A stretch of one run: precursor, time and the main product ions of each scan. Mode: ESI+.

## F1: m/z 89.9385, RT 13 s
Large: 50.0158 55.9341
Small: 51.9348 73.9396

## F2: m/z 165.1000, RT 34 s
Large: 51.0162 52.0094 53.0318 54.0255 65.0308 66.0410 67.0329 77.0308 80.0402 92.0370 94.0516
Small: 52.0242 55.0080 58.9880 66.0100 69.0366 81.0446 93.0578

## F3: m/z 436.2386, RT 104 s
Large: 67.0560 82.0474 88.0193 89.0242 93.0519 105.0696 110.0561 115.0511 120.0764 124.0704 128.0454 140.0288 145.0734 148.0163 169.0730 210.1073 219.0755 249.0844

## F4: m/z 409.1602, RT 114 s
Large: 53.0370 55.0536 108.0545 110.0589 117.0548 118.0646 121.0824 130.0624 135.0493 138.0883 139.0521 143.0695 144.0684 149.0734 182.0744 214.0605 302.7943 350.0914

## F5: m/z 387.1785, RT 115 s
Large: 77.0375 79.0538 103.0531 105.0685
Small: 51.0216 65.0377 80.0559 84.0425 91.0529 104.0594 106.0728 119.0429 146.0658

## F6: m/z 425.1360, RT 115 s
Large: 55.0513 73.0444 91.0518 98.9572 105.0715 120.0745 135.1049 137.0165 140.0469 144.0416 145.0936 159.0678 170.1022 186.0402 192.0681 199.1217 204.0738 338.1439

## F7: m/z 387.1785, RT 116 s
Large: 77.0375 79.0529 103.0527 105.0687
Small: 51.0223 65.0378 78.0407 80.0564 91.0535 104.0562 106.0721

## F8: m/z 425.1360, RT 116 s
Large: 54.0304 67.0524 81.0676 93.0694 101.0597 108.0401 122.0567 129.0668 133.0525 143.0847 167.0628 216.1039 231.9856 241.1050 295.1227 309.1252 354.1271 409.9266

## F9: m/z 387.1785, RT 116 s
Large: 77.0300 79.0456 103.0424 105.0586
Small: 51.0179 53.0326 65.0313 78.0327 91.0443 104.0475 106.0617

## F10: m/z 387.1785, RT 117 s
Large: 77.0292 79.0442 103.0426 105.0577
Small: 53.0313 65.0297 81.0227 91.0444 104.0469 106.0616 107.0609

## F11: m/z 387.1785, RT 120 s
Large: 77.0302 79.0455 103.0427 105.0582
Small: 51.0166 78.0324 80.0468 91.0427 93.0594 104.0437 106.0601 141.0470

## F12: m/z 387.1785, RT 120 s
Large: 77.0298 79.0451 103.0411 105.0585
Small: 51.0156 53.0316 65.0289 66.0385 78.0348 80.0480 91.0432 93.0590 94.0594 104.0450 106.0609

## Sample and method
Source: Antarctic bacteria
Mass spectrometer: Agilent QTOF
Medium: M1
Treatment: lipopolysaccharide (LPS)
Study: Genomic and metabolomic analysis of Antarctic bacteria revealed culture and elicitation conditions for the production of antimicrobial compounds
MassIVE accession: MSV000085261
